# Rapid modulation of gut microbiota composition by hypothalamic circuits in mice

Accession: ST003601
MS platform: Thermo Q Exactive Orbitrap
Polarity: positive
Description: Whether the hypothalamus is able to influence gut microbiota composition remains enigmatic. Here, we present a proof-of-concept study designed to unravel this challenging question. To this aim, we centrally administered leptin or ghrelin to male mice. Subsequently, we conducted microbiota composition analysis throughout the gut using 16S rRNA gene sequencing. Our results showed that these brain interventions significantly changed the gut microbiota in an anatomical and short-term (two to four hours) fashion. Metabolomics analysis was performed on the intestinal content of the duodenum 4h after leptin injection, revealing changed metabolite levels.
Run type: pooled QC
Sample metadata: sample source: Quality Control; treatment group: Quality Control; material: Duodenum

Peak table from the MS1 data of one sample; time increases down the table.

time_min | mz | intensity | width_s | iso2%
2.35 | 496.3124 | 2.7e5 | 16 | -
2.35 | 282.1198 | 8.0e4 | 13 | -
2.35 | 126.0915 | 5.6e4 | 17 | -
2.35 | 170.0924 | 2.4e4 | 36 | -
2.40 | 836.5437 | 4.8e5 | 16 | -
2.40 | 357.2131 | 4.1e5 | 26 | -
2.40 | 248.1141 | 3.1e5 | 13 | -
2.40 | 427.2552 | 2.7e5 | 13 | -
2.40 | 162.0761 | 1.5e5 | 10 | -
2.40 | 445.2657 | 1.2e5 | 17 | -
2.40 | 81.0476 | 1.1e5 | 26 | -
2.40 | 234.0795 | 1.1e5 | 13 | -
2.40 | 812.5437 | 9.3e4 | 13 | -
2.40 | 392.1915 | 8.1e4 | 13 | -
2.40 | 448.2540 | 5.9e4 | 20 | -
2.40 | 366.1759 | 5.9e4 | 10 | -
2.40 | 176.0919 | 5.2e4 | 20 | -
2.40 | 394.1973 | 3.3e4 | 13 | -
2.46 | 359.1923 | 5.9e5 | 13 | -
2.46 | 399.2602 | 5.7e5 | 13 | -
2.46 | 180.0880 | 3.9e5 | 13 | -
2.46 | 258.1448 | 3.0e5 | 17 | -
2.46 | 161.0921 | 2.2e5 | 17 | -
2.46 | 376.2189 | 1.6e5 | 13 | -
2.46 | 480.2779 | 1.5e5 | 17 | -
2.46 | 486.2922 | 1.5e5 | 13 | -
2.46 | 544.3134 | 1.0e5 | 23 | -
2.46 | 388.1534 | 9.5e4 | 13 | -
2.46 | 482.3297 | 9.2e4 | 23 | -
2.46 | 583.2908 | 7.0e4 | 20 | -
2.46 | 287.1599 | 6.6e4 | 17 | -
2.46 | 450.2697 | 6.3e4 | 20 | -
2.46 | 564.3587 | 5.0e4 | 20 | -
2.46 | 300.2896 | 3.4e4 | 62 | -
2.46 | 880.5890 | 3.2e4 | 36 | -
2.46 | 189.0806 | 2.8e4 | 26 | -
2.46 | 156.0720 | 2.5e4 | 59 | -
2.51 | 362.2032 | 1.2e6 | 17 | -
2.51 | 123.0855 | 9.0e5 | 10 | -
2.51 | 185.0921 | 1.3e5 | 17 | -
2.51 | 434.2381 | 1.3e5 | 13 | -
2.51 | 540.3388 | 7.2e4 | 20 | -
2.57 | 529.2944 | 6.1e5 | 16 | -
2.57 | 256.1291 | 3.6e5 | 17 | -
2.57 | 788.5439 | 2.9e5 | 16 | -
2.57 | 147.0765 | 2.6e5 | 13 | -
2.57 | 524.3442 | 1.2e5 | 13 | -
2.57 | 277.0852 | 9.6e4 | 36 | -
2.57 | 223.1694 | 7.5e4 | 13 | -
2.57 | 133.0761 | 5.5e4 | 49 | -
2.57 | 770.5687 | 5.3e4 | 13 | -
2.57 | 573.3571 | 5.3e4 | 13 | -
2.57 | 337.2728 | 5.2e4 | 30 | -
2.57 | 346.1430 | 5.0e4 | 13 | -
2.57 | 400.3208 | 3.3e4 | 36 | -
2.62 | 403.2186 | 1.4e6 | 13 | -
2.62 | 72.0809 | 5.9e5 | 29 | -
2.62 | 371.2287 | 3.7e5 | 23 | -
2.62 | 276.1011 | 3.2e5 | 10 | -
2.62 | 512.3080 | 2.9e5 | 16 | -
2.62 | 146.0271 | 2.6e5 | 26 | -
2.62 | 484.3131 | 2.4e5 | 16 | -
2.62 | 226.1437 | 2.2e5 | 16 | -
2.62 | 272.1604 | 2.0e5 | 36 | -
2.62 | 790.5583 | 1.9e5 | 16 | -
2.62 | 83.0397 | 1.8e5 | 62 | -
2.62 | 303.1549 | 1.6e5 | 13 | -
2.62 | 114.0551 | 1.4e5 | 16 | -
2.62 | 431.2497 | 1.2e5 | 16 | -
2.62 | 375.1693 | 1.1e5 | 10 | -
2.62 | 442.2656 | 1.1e5 | 26 | -
2.62 | 284.1603 | 1.0e5 | 17 | -
2.62 | 666.3847 | 9.6e4 | 16 | -
2.62 | 742.5376 | 8.8e4 | 13 | -
2.62 | 318.1657 | 7.9e4 | 16 | -
2.62 | 106.0526 | 7.7e4 | 88 | -
2.62 | 348.1474 | 7.3e4 | 13 | -
2.62 | 118.0686 | 6.7e4 | 16 | -
2.62 | 150.0342 | 5.8e4 | 23 | -
2.62 | 387.2235 | 5.6e4 | 39 | -
2.62 | 626.3884 | 4.5e4 | 20 | -
2.62 | 210.1125 | 4.2e4 | 23 | -
2.62 | 160.0969 | 3.4e4 | 43 | -
2.62 | 177.0773 | 3.1e4 | 59 | -
2.62 | 83.0482 | 3.0e4 | 43 | -
2.62 | 459.2814 | 3.0e4 | 20 | -
2.62 | 143.1180 | 2.9e4 | 30 | -
2.62 | 87.0555 | 2.7e4 | 30 | -
2.68 | 189.0870 | 5.1e5 | 13 | -
2.68 | 173.0850 | 4.5e5 | 13 | -
2.68 | 513.2984 | 2.1e5 | 23 | -
2.68 | 207.0571 | 1.5e5 | 13 | -
2.68 | 150.0774 | 1.3e5 | 26 | -
2.68 | 139.0502 | 1.3e5 | 20 | -
2.68 | 411.2598 | 1.0e5 | 16 | -
2.68 | 340.2593 | 9.3e4 | 13 | -
2.68 | 309.0748 | 8.4e4 | 13 | -
2.68 | 360.1762 | 5.8e4 | 16 | -
2.68 | 292.0483 | 4.8e4 | 13 | -
2.68 | 397.2434 | 4.7e4 | 23 | -
